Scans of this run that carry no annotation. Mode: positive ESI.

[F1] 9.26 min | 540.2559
(55.053;83)
(57.032;50)
(59.060;999)
(67.053;57)
(69.033;68)
(77.038;118)
(79.053;83)
(81.069;59)
(91.054;148)
(93.069;72)
(95.085;57)
(105.069;110)
(107.085;65)
(109.064;55)
(115.053;72)
(119.085;79)
(121.064;54)
(128.062;63)
(129.069;57)
(131.084;52)
(145.100;51)
(146.096;51)

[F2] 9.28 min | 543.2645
(55.053;84)
(59.060;999)
(65.038;50)
(67.053;65)
(69.033;79)
(77.038;111)
(79.053;80)
(81.069;57)
(91.054;161)
(93.069;73)
(95.085;51)
(105.069;101)
(107.085;66)
(109.064;61)
(115.053;80)
(119.085;85)
(123.080;51)
(128.063;63)
(129.069;55)
(131.084;57)
(145.100;49)
(146.096;53)

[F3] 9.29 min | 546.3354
(55.053;92)
(59.060;999)
(65.038;51)
(67.053;59)
(69.033;99)
(77.038;121)
(79.053;88)
(81.069;60)
(91.054;152)
(93.069;75)
(95.085;56)
(105.069;113)
(107.085;69)
(115.053;74)
(119.085;84)
(123.080;53)
(128.062;63)
(129.069;53)
(131.084;56)
(145.100;53)
(146.096;54)
(198.134;54)

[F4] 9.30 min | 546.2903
(55.053;87)
(59.060;999)
(67.053;62)
(69.033;113)
(77.038;117)
(79.053;87)
(81.069;62)
(91.054;152)
(93.069;74)
(95.085;61)
(105.069;114)
(107.085;71)
(109.064;59)
(115.053;70)
(119.085;80)
(121.064;51)
(128.063;62)
(129.069;58)
(131.084;59)
(133.100;50)
(145.100;53)
(146.096;51)

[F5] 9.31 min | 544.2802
(55.053;87)
(58.064;55)
(59.060;999)
(67.053;63)
(69.033;96)
(77.038;127)
(79.053;85)
(81.069;63)
(91.054;163)
(93.069;72)
(95.085;59)
(105.069;113)
(107.085;72)
(109.064;58)
(115.053;71)
(119.085;80)
(121.064;53)
(128.063;62)
(129.069;57)
(131.084;57)
(135.080;50)
(145.100;53)

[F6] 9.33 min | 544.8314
(55.053;89)
(58.064;53)
(59.060;999)
(67.053;61)
(69.033;73)
(77.038;122)
(79.053;85)
(81.069;62)
(91.054;169)
(93.069;78)
(95.085;59)
(105.069;109)
(107.085;70)
(109.064;55)
(115.054;78)
(119.085;80)
(121.064;53)
(123.080;51)
(128.062;67)
(129.069;59)
(131.084;62)
(145.100;53)

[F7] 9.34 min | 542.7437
(55.053;87)
(59.060;999)
(65.038;51)
(67.053;61)
(69.033;62)
(77.038;122)
(79.053;85)
(81.069;59)
(91.054;176)
(93.069;76)
(95.085;59)
(105.069;107)
(107.085;75)
(109.064;55)
(115.053;76)
(119.085;81)
(121.064;56)
(128.062;64)
(129.069;57)
(131.084;53)
(133.100;52)
(145.100;54)

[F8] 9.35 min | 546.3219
(55.053;92)
(59.060;999)
(67.053;61)
(69.033;58)
(77.038;123)
(79.053;84)
(81.069;68)
(91.054;164)
(93.069;76)
(95.085;58)
(105.069;118)
(107.085;73)
(109.064;59)
(115.053;78)
(119.085;86)
(121.064;57)
(128.062;73)
(129.069;60)
(131.085;58)
(133.100;53)
(145.100;53)
(146.096;55)

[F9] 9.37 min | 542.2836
(55.053;85)
(59.060;999)
(67.053;62)
(69.033;57)
(77.038;126)
(79.053;92)
(81.069;58)
(91.054;170)
(93.069;77)
(95.085;59)
(105.069;115)
(107.085;75)
(109.064;60)
(115.053;81)
(119.085;86)
(121.064;54)
(128.062;65)
(129.069;59)
(131.084;59)
(133.100;56)
(135.080;52)
(145.100;61)

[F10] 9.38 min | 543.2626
(55.053;85)
(59.060;999)
(67.053;58)
(69.033;63)
(77.038;116)
(79.053;86)
(81.069;62)
(91.054;151)
(93.069;76)
(95.085;54)
(105.069;105)
(107.085;69)
(109.064;59)
(115.053;74)
(119.085;86)
(121.064;49)
(128.062;64)
(129.069;55)
(131.084;55)
(133.100;55)
(145.100;54)
(146.096;50)

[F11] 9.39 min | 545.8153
(55.053;93)
(59.060;999)
(67.053;65)
(69.033;66)
(77.038;125)
(79.053;88)
(81.069;63)
(91.054;181)
(93.069;76)
(95.085;61)
(105.069;122)
(107.085;70)
(109.064;62)
(115.053;83)
(119.085;91)
(121.064;53)
(128.062;67)
(129.069;53)
(131.084;56)
(133.100;55)
(145.100;54)
(146.096;51)

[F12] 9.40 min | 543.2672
(55.053;91)
(59.060;999)
(65.038;53)
(67.053;64)
(69.033;58)
(77.038;116)
(79.053;87)
(81.069;60)
(91.054;170)
(93.069;73)
(95.085;60)
(105.069;119)
(107.085;71)
(109.064;57)
(115.053;74)
(119.085;87)
(128.062;62)
(129.069;50)
(131.085;59)
(133.100;51)
(145.100;53)
(146.096;52)

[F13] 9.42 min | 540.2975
(55.053;100)
(59.060;999)
(65.038;53)
(67.053;65)
(69.033;60)
(77.038;122)
(79.053;87)
(81.069;66)
(91.054;169)
(93.069;77)
(95.085;60)
(105.069;114)
(107.085;71)
(109.064;56)
(115.053;80)
(119.085;86)
(121.064;51)
(128.062;62)
(129.069;57)
(131.084;58)
(145.100;58)
(146.096;54)

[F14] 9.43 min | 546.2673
(55.053;101)
(59.060;999)
(65.038;52)
(67.053;67)
(69.033;62)
(77.038;121)
(79.053;92)
(81.069;67)
(91.054;175)
(93.069;83)
(95.085;65)
(105.069;107)
(107.085;74)
(109.064;58)
(115.053;71)
(119.085;84)
(121.064;51)
(128.062;67)
(129.069;55)
(131.085;53)
(145.100;57)
(146.096;53)

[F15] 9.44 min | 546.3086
(55.053;110)
(59.060;999)
(65.038;54)
(67.053;66)
(69.033;57)
(77.038;123)
(79.053;91)
(81.069;62)
(91.054;182)
(93.069;75)
(95.085;61)
(105.069;112)
(107.085;71)
(109.064;54)
(115.053;78)
(119.085;88)
(128.061;64)
(129.069;54)
(131.084;58)
(133.100;52)
(145.100;54)
(146.096;52)

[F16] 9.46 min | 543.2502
(45.032;54)
(55.053;111)
(59.060;999)
(65.038;53)
(67.053;60)
(69.033;56)
(77.038;123)
(79.053;85)
(81.069;65)
(91.054;186)
(93.069;78)
(95.085;64)
(105.069;122)
(107.085;72)
(109.064;61)
(115.053;73)
(119.085;86)
(128.061;63)
(129.069;57)
(131.084;54)
(145.100;53)
(146.096;52)

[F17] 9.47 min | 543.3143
(45.032;78)
(55.053;106)
(59.060;999)
(65.038;54)
(67.053;62)
(69.033;56)
(77.038;119)
(79.053;81)
(81.069;66)
(89.059;54)
(91.054;191)
(93.069;79)
(95.085;59)
(105.069;109)
(107.085;70)
(109.064;58)
(115.053;69)
(119.085;81)
(128.062;66)
(129.069;57)
(131.084;59)
(145.100;58)

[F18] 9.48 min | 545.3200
(45.032;88)
(55.053;102)
(59.060;999)
(65.038;53)
(67.053;64)
(69.033;55)
(77.038;118)
(79.053;81)
(81.069;62)
(89.059;59)
(91.054;182)
(93.069;81)
(95.085;59)
(105.069;114)
(107.085;66)
(109.064;58)
(115.053;75)
(119.085;83)
(128.061;69)
(129.069;56)
(145.100;55)
(146.096;53)

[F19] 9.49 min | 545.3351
(45.032;93)
(55.053;101)
(59.060;999)
(67.053;64)
(69.033;54)
(77.038;115)
(79.053;84)
(81.069;66)
(89.059;54)
(91.054;192)
(93.069;77)
(95.085;62)
(105.069;113)
(107.085;75)
(109.064;58)
(115.053;74)
(119.085;85)
(128.062;66)
(129.069;56)
(131.084;58)
(145.100;55)
(146.096;55)

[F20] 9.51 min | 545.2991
(45.032;97)
(55.053;106)
(59.060;999)
(65.038;52)
(67.053;59)
(69.033;54)
(77.038;112)
(79.053;87)
(81.069;63)
(91.054;185)
(93.069;77)
(95.085;65)
(105.069;111)
(107.085;68)
(109.064;61)
(115.053;70)
(119.085;89)
(128.062;65)
(129.069;56)
(131.084;55)
(133.100;54)
(146.096;55)

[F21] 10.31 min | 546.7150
(59.049;49)
(59.060;326)
(91.054;23)
(105.070;21)
(125.000;20)
(201.137;105)
(202.143;83)
(203.152;72)
(204.160;999)
(205.163;140)
(247.165;323)
(248.168;48)
(269.148;23)
(331.209;38)

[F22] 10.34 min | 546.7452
(59.060;478)
(91.055;36)
(105.070;30)
(107.086;24)
(115.054;26)
(119.086;27)
(128.062;27)
(133.101;20)
(145.101;22)
(148.112;22)
(159.117;21)
(189.137;28)
(201.137;104)
(202.144;83)
(203.152;81)
(204.159;999)
(205.163;139)
(247.165;280)
(248.168;49)
(269.149;26)
(331.209;37)

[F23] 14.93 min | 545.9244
(45.033;45)
(51.022;79)
(57.069;756)
(58.072;34)
(59.048;22)
(59.060;58)
(64.030;40)
(65.038;125)
(71.085;866)
(72.088;40)
(77.038;157)
(85.101;307)
(86.104;20)
(89.059;77)
(92.025;79)
(149.023;899)
(150.026;72)
(441.297;999)
(442.300;285)
(443.303;41)
(455.312;362)
(456.316;96)

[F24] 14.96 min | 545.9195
(45.033;49)
(51.022;86)
(57.069;808)
(58.072;33)
(59.048;37)
(59.060;66)
(64.030;46)
(65.038;136)
(71.085;909)
(72.088;44)
(77.038;183)
(85.101;351)
(86.104;24)
(89.059;108)
(92.025;93)
(149.023;999)
(150.026;75)
(441.297;844)
(442.300;227)
(443.303;35)
(455.312;539)
(456.316;146)

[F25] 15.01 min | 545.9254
(45.033;67)
(51.022;89)
(57.069;822)
(58.072;36)
(59.048;47)
(59.059;67)
(64.030;48)
(65.038;140)
(71.085;864)
(72.088;40)
(77.038;190)
(85.101;365)
(89.059;142)
(92.025;102)
(149.023;999)
(150.026;75)
(311.294;46)
(441.296;453)
(442.300;118)
(455.312;553)
(456.315;146)
(469.328;104)

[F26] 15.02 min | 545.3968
(45.033;66)
(51.022;85)
(57.069;812)
(59.048;41)
(59.060;65)
(64.030;44)
(65.038;140)
(71.085;820)
(72.088;38)
(77.038;184)
(85.101;361)
(89.059;126)
(92.025;88)
(149.023;999)
(150.026;78)
(311.294;41)
(441.297;322)
(442.300;84)
(455.312;434)
(456.316;118)
(469.328;146)
(470.331;42)

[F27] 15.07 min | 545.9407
(45.033;49)
(51.022;65)
(57.069;864)
(58.072;40)
(59.060;85)
(64.030;36)
(65.038;106)
(69.069;36)
(71.085;818)
(72.088;39)
(77.038;141)
(85.101;410)
(89.059;114)
(92.025;71)
(149.023;999)
(150.026;76)
(335.115;38)
(441.297;110)
(455.312;169)
(456.316;49)
(469.328;326)
(470.331;89)

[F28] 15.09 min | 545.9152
(45.033;55)
(51.022;59)
(55.053;44)
(57.069;931)
(58.072;42)
(59.048;42)
(59.060;90)
(65.038;104)
(71.085;856)
(77.038;130)
(83.085;46)
(85.101;437)
(89.059;117)
(92.025;61)
(95.085;45)
(149.023;999)
(150.026;74)
(335.115;61)
(441.297;78)
(455.312;130)
(469.328;345)
(470.332;95)

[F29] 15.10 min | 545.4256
(45.033;65)
(51.022;70)
(55.053;66)
(57.069;999)
(59.060;107)
(65.038;101)
(71.085;888)
(73.064;66)
(77.038;157)
(83.085;65)
(85.101;452)
(89.059;145)
(92.025;77)
(95.085;60)
(149.023;950)
(150.026;74)
(284.294;74)
(335.115;85)
(441.297;69)
(455.312;105)
(469.328;373)
(470.332;107)

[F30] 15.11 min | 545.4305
(45.033;68)
(51.022;56)
(55.053;81)
(57.069;999)
(59.060;107)
(65.038;88)
(69.069;59)
(71.085;843)
(73.064;110)
(77.038;108)
(83.085;68)
(85.101;449)
(89.059;145)
(95.085;62)
(149.023;897)
(150.026;67)
(284.294;90)
(335.115;80)
(441.296;56)
(455.312;70)
(469.328;320)
(470.331;89)

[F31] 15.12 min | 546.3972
(57.069;594)
(59.060;98)
(65.038;105)
(71.085;999)
(73.064;62)
(77.038;99)
(85.101;839)
(93.033;81)
(99.116;113)
(135.043;54)
(145.122;68)
(149.023;776)
(150.026;57)
(163.038;59)
(284.294;139)
(366.372;378)
(367.376;100)
(441.297;83)
(455.313;96)
(469.328;514)
(470.332;143)
(483.344;76)

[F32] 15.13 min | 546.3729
(57.069;581)
(59.060;115)
(65.038;97)
(71.085;999)
(73.064;77)
(77.038;95)
(85.101;830)
(93.033;69)
(99.116;120)
(145.122;90)
(149.023;705)
(284.294;115)
(299.294;69)
(366.372;304)
(367.376;81)
(371.100;112)
(441.297;77)
(445.119;61)
(455.312;75)
(469.328;485)
(470.332;132)
(483.344;109)

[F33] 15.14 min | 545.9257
(45.033;96)
(55.053;95)
(57.069;999)
(59.048;81)
(59.060;156)
(65.038;70)
(69.069;87)
(71.085;824)
(73.046;79)
(73.064;190)
(77.038;108)
(81.069;71)
(83.085;88)
(85.101;434)
(89.059;205)
(95.085;85)
(149.023;680)
(284.294;64)
(355.069;176)
(469.328;243)
(470.331;67)
(483.344;63)

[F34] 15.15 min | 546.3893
(57.069;604)
(59.060;155)
(65.038;78)
(71.085;999)
(73.064;68)
(77.038;78)
(85.101;841)
(89.059;65)
(99.116;127)
(145.122;82)
(149.023;666)
(284.294;78)
(299.294;74)
(355.069;84)
(366.372;182)
(371.100;166)
(441.297;67)
(445.119;91)
(455.313;62)
(469.328;386)
(470.332;112)
(483.344;130)

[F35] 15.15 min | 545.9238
(45.033;113)
(55.053;93)
(57.069;999)
(59.048;92)
(59.060;187)
(69.069;106)
(71.085;841)
(73.046;105)
(73.064;158)
(77.038;95)
(81.069;90)
(83.085;102)
(85.101;435)
(89.059;204)
(95.085;107)
(97.101;72)
(149.023;681)
(281.050;71)
(341.017;82)
(355.069;234)
(356.070;75)
(469.328;190)

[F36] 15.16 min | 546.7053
(57.069;621)
(59.060;203)
(65.038;80)
(71.085;999)
(77.038;65)
(85.101;804)
(86.104;56)
(89.059;62)
(99.116;137)
(149.023;676)
(256.299;70)
(299.294;64)
(355.069;104)
(366.372;113)
(371.101;175)
(372.101;60)
(441.297;72)
(445.119;92)
(455.313;56)
(469.328;312)
(470.332;93)
(483.346;157)

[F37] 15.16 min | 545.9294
(45.033;103)
(55.053;104)
(57.069;999)
(59.048;84)
(59.060;235)
(69.069;117)
(71.085;819)
(73.046;104)
(73.064;97)
(77.038;85)
(81.069;101)
(83.085;113)
(85.101;411)
(89.059;177)
(95.085;124)
(97.101;76)
(109.100;77)
(149.023;690)
(184.073;71)
(355.069;185)
(469.328;124)
(483.345;70)

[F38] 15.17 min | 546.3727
(57.069;635)
(59.060;221)
(65.038;78)
(71.085;999)
(77.038;72)
(83.085;57)
(85.101;781)
(89.059;61)
(93.033;53)
(97.101;53)
(99.116;130)
(149.023;671)
(254.247;117)
(256.299;110)
(355.069;94)
(366.372;98)
(371.100;110)
(441.297;78)
(445.119;61)
(469.328;224)
(470.331;70)
(483.346;178)

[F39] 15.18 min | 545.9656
(45.033;112)
(55.053;126)
(57.069;999)
(59.048;85)
(59.060;266)
(67.053;89)
(69.069;149)
(71.085;754)
(73.046;106)
(73.064;73)
(77.038;103)
(81.069;138)
(83.085;137)
(85.101;382)
(89.059;196)
(95.085;173)
(97.101;105)
(109.101;98)
(149.023;614)
(184.073;94)
(355.069;125)
(469.328;95)

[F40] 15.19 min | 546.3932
(57.069;646)
(59.060;247)
(65.038;72)
(71.085;999)
(77.038;75)
(83.085;71)
(85.101;753)
(89.059;58)
(93.033;53)
(97.101;63)
(99.116;112)
(149.023;616)
(254.247;146)
(256.299;169)
(272.258;70)
(355.069;89)
(355.283;55)
(366.372;95)
(371.100;62)
(441.297;85)
(469.329;167)
(483.345;158)

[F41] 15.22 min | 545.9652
(45.033;149)
(55.053;168)
(57.069;999)
(59.048;110)
(59.060;320)
(67.054;125)
(69.069;196)
(71.085;684)
(73.046;91)
(77.038;114)
(81.069;191)
(83.085;188)
(85.101;309)
(89.059;306)
(95.085;244)
(97.101;131)
(109.100;141)
(121.101;79)
(133.085;79)
(149.023;414)
(184.072;120)
(277.215;84)

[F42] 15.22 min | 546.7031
(57.069;738)
(59.060;400)
(71.085;999)
(77.038;77)
(81.069;77)
(83.085;106)
(85.101;583)
(89.059;89)
(95.085;121)
(97.101;122)
(99.116;88)
(109.100;92)
(111.116;79)
(144.174;129)
(149.023;592)
(256.299;432)
(299.294;96)
(313.273;89)
(355.284;133)
(366.372;98)
(441.297;100)
(483.347;102)

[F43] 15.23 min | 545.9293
(45.033;179)
(55.053;184)
(57.069;999)
(59.048;121)
(59.060;345)
(67.054;141)
(69.069;218)
(71.085;674)
(73.046;84)
(77.038;102)
(81.069;200)
(83.085;205)
(85.101;314)
(89.059;350)
(95.085;264)
(97.101;156)
(109.100;154)
(121.101;78)
(123.116;76)
(133.085;92)
(149.023;351)
(184.073;134)

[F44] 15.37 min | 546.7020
(57.069;706)
(59.060;999)
(71.085;870)
(73.064;304)
(81.069;164)
(83.085;260)
(85.101;505)
(95.085;239)
(97.101;285)
(105.000;500)
(109.100;167)
(111.116;218)
(121.050;155)
(145.122;512)
(149.023;361)
(256.299;194)
(282.278;159)
(313.273;174)
(345.209;181)
(394.403;150)
(497.382;155)
(531.406;144)

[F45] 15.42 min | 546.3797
(57.069;372)
(59.060;999)
(71.085;445)
(77.038;98)
(81.069;87)
(83.085;126)
(85.101;244)
(95.085;116)
(97.101;129)
(105.000;86)
(107.049;94)
(109.101;103)
(149.023;164)
(149.059;90)
(256.299;102)
(355.069;92)
(355.283;191)
(371.100;334)
(372.101;106)
(429.087;117)
(445.119;193)
(503.107;83)

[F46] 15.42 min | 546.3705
(55.053;81)
(57.069;336)
(59.060;348)
(67.053;71)
(69.069;100)
(71.085;190)
(81.069;106)
(83.085;96)
(85.101;95)
(95.085;140)
(97.101;70)
(109.100;86)
(184.073;89)
(277.215;66)
(341.017;58)
(355.069;172)
(371.100;77)
(429.088;67)
(439.202;262)
(440.205;71)
(495.265;999)
(496.268;298)

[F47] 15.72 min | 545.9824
(45.033;176)
(55.053;315)
(57.069;924)
(59.048;205)
(59.060;999)
(67.053;260)
(69.069;351)
(71.085;709)
(77.038;209)
(81.069;419)
(83.085;375)
(85.100;377)
(89.059;187)
(95.085;498)
(97.101;280)
(109.100;312)
(121.101;203)
(184.072;329)
(277.216;320)
(295.226;241)
(355.069;301)
(371.100;245)

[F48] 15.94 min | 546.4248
(57.069;461)
(58.065;130)
(59.060;999)
(71.085;475)
(77.038;193)
(81.069;158)
(83.085;199)
(85.100;260)
(95.085;224)
(97.101;185)
(109.100;141)
(111.116;130)
(121.050;169)
(149.022;208)
(167.085;167)
(178.077;142)
(179.085;166)
(219.174;165)
(223.075;138)
(312.289;173)
(313.275;134)
(529.460;181)

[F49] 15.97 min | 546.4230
(57.069;504)
(58.065;151)
(59.060;999)
(69.069;119)
(71.085;491)
(77.038;191)
(81.069;164)
(83.085;176)
(85.101;270)
(94.065;151)
(95.085;202)
(97.101;192)
(109.101;158)
(121.050;174)
(123.116;124)
(149.022;221)
(167.084;159)
(179.085;176)
(219.174;162)
(223.074;124)
(313.273;152)
(529.460;227)

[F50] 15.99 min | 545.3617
(45.033;175)
(55.053;293)
(57.069;999)
(59.048;220)
(59.060;938)
(67.053;281)
(69.069;336)
(71.085;698)
(77.038;308)
(81.069;407)
(83.085;350)
(85.100;389)
(89.059;165)
(95.085;516)
(97.101;256)
(109.100;321)
(121.101;147)
(123.116;188)
(184.073;328)
(277.215;216)
(282.278;153)
(295.226;172)

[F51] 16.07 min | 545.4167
(57.069;500)
(59.060;999)
(71.085;483)
(77.038;213)
(81.069;178)
(83.085;178)
(85.101;262)
(94.065;183)
(95.085;241)
(97.101;188)
(109.100;169)
(121.050;212)
(149.023;198)
(167.084;147)
(178.077;147)
(179.085;198)
(219.174;259)
(223.075;157)
(277.216;278)
(295.226;360)
(313.272;206)
(351.252;176)

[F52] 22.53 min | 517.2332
(54.985;108)
(57.934;250)
(58.065;302)
(59.060;89)
(59.072;212)
(59.930;103)
(62.929;143)
(63.928;118)
(70.957;201)
(72.937;216)
(78.952;110)
(82.997;146)
(94.039;185)
(98.961;393)
(98.975;999)
(100.956;138)
(114.948;254)
(115.963;162)
(116.948;175)
(118.086;113)
(121.051;343)
(122.942;147)

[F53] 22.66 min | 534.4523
(54.985;127)
(57.934;178)
(58.065;203)
(59.072;157)
(59.930;86)
(62.928;85)
(70.957;95)
(72.937;157)
(78.952;81)
(82.997;70)
(94.039;133)
(98.961;223)
(98.975;999)
(100.956;78)
(114.948;192)
(115.964;111)
(116.948;88)
(118.085;111)
(121.050;312)
(122.941;84)
(216.949;85)
(256.963;132)

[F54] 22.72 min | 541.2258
(54.985;118)
(56.964;66)
(57.934;132)
(58.065;187)
(59.072;198)
(59.930;67)
(62.928;67)
(63.928;83)
(70.957;114)
(72.937;122)
(82.997;67)
(94.039;127)
(98.961;171)
(98.975;999)
(100.956;74)
(114.947;133)
(115.964;95)
(118.086;103)
(121.050;266)
(122.942;105)
(216.949;99)
(256.964;145)

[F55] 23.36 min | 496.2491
(44.048;63)
(54.985;313)
(55.934;132)
(56.964;159)
(57.934;353)
(58.065;999)
(59.061;192)
(59.930;110)
(62.928;175)
(63.928;203)
(64.927;88)
(65.925;116)
(67.028;283)
(67.923;73)
(70.957;105)
(72.937;566)
(77.038;286)
(79.054;80)
(91.054;179)
(93.069;99)
(98.975;426)
(112.922;66)

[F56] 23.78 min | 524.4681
(54.985;154)
(57.934;142)
(58.065;999)
(59.060;315)
(59.072;756)
(60.080;130)
(62.928;88)
(70.957;265)
(72.937;324)
(79.054;164)
(93.069;641)
(94.039;305)
(98.961;138)
(98.975;575)
(113.963;183)
(114.948;402)
(118.086;436)
(119.049;82)
(121.050;881)
(121.063;415)
(165.054;480)
(224.128;162)

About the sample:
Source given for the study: Water
Material: drinking water passive sampler extract
Method: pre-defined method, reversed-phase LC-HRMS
